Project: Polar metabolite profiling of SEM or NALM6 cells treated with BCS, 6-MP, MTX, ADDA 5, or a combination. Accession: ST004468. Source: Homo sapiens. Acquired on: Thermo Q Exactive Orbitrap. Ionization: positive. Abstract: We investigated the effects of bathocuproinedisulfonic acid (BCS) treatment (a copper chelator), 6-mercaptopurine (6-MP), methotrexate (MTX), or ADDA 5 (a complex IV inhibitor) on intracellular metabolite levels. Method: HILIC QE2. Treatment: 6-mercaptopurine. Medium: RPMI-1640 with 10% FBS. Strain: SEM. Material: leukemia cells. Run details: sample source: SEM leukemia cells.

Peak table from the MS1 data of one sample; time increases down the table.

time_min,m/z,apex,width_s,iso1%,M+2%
11.89,266.027,1.1e5,13,-,-
11.89,196.061,1.0e5,36,-,-
11.89,209.055,1.0e5,13,-,-
11.91,338.071,4.8e5,22,-,-
11.91,220.093,3.1e5,15,-,-
11.91,613.158,2.5e5,16,-,-
11.91,395.093,2.0e5,30,-,-
11.91,618.198,1.8e5,25,-,-
11.91,566.028,1.0e5,16,-,-
11.91,187.035,8.8e4,13,-,-
11.93,244.045,7.9e5,13,10,-
11.93,443.051,4.5e5,12,32,-
11.93,465.033,2.7e5,12,-,-
11.93,618.072,2.7e5,36,-,-
11.93,323.045,2.5e5,10,-,-
11.93,226.035,2.1e5,13,-,-
11.93,211.035,1.8e5,15,-,-
11.93,261.072,1.5e5,15,-,-
11.93,200.041,1.4e5,13,-,-
11.93,194.030,1.4e5,10,-,-
11.93,199.108,1.3e5,69,-,-
11.96,164.067,9.2e5,16,10,14
11.96,289.066,3.6e5,18,-,-
11.96,165.051,3.2e5,13,-,-
11.96,269.038,2.3e5,19,-,-
11.96,156.991,1.7e5,12,-,-
11.96,124.024,1.4e5,13,-,-
11.96,274.041,1.2e5,12,-,-
11.96,375.001,9.1e4,9,-,-
11.96,217.046,8.6e4,28,-,-
11.98,195.025,8.4e5,13,13,17
11.98,348.056,7.1e5,22,-,-
11.98,619.165,5.3e5,12,20,-
11.98,82.014,3.0e5,15,-,-
11.98,236.051,1.7e5,12,-,-
11.98,182.091,1.3e5,31,-,-
11.98,263.050,1.1e5,16,-,-
11.98,136.039,1.0e5,24,-,-
11.98,523.104,9.1e4,33,-,-
12.01,253.103,3.5e5,60,-,-
